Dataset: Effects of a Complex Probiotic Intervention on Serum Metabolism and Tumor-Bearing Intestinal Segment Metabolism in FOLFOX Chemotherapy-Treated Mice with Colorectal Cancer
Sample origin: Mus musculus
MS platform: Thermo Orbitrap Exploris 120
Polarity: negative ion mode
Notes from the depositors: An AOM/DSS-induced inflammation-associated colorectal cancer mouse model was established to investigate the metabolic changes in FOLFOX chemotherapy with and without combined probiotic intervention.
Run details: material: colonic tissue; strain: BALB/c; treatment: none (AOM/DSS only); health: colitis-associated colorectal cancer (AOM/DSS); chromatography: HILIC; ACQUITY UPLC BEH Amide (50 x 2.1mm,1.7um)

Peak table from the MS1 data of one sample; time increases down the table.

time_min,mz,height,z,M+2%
1.17,1017.011,1.3e5,-,-
1.17,818.338,1.3e5,-,-
1.17,461.989,1.3e5,-,-
1.17,678.327,1.3e5,-,-
1.17,108.919,1.2e5,-,-
1.17,692.002,1.2e5,-,-
1.17,930.759,1.2e5,-,-
1.17,916.509,1.2e5,-,-
1.17,622.996,1.1e5,-,-
1.17,1160.019,1.1e5,-,-
1.18,693.998,5.0e5,-,-
1.18,695.329,4.8e5,-,-
1.18,693.332,4.4e5,-,-
1.18,980.676,4.0e5,-,-
1.18,783.002,3.0e5,1,105
1.18,838.502,2.4e5,-,-
1.18,692.667,2.3e5,-,-
1.18,497.657,1.9e5,-,-
1.18,875.335,1.9e5,-,-
1.18,1014.682,1.9e5,-,-
1.18,731.997,1.9e5,-,-
1.18,1031.681,1.5e5,-,-
1.18,676.331,1.5e5,-,-
1.18,551.991,1.4e5,-,-
1.18,918.506,1.4e5,-,-
1.18,928.338,1.4e5,-,-
1.18,1012.261,1.3e5,-,-
1.18,675.665,1.2e5,-,-
1.18,781.672,1.2e5,-,-
1.18,786.330,1.2e5,-,-
1.18,496.992,1.2e5,-,-
1.18,1025.013,1.1e5,-,-
1.18,1031.016,1.1e5,-,-
1.19,784.334,2.8e5,-,-
1.19,499.654,2.3e5,-,-
1.19,1048.685,2.1e5,-,-
1.19,515.990,2.0e5,-,-
1.19,782.337,2.0e5,-,-
1.19,354.984,1.7e5,-,-
1.19,803.333,1.5e5,-,-
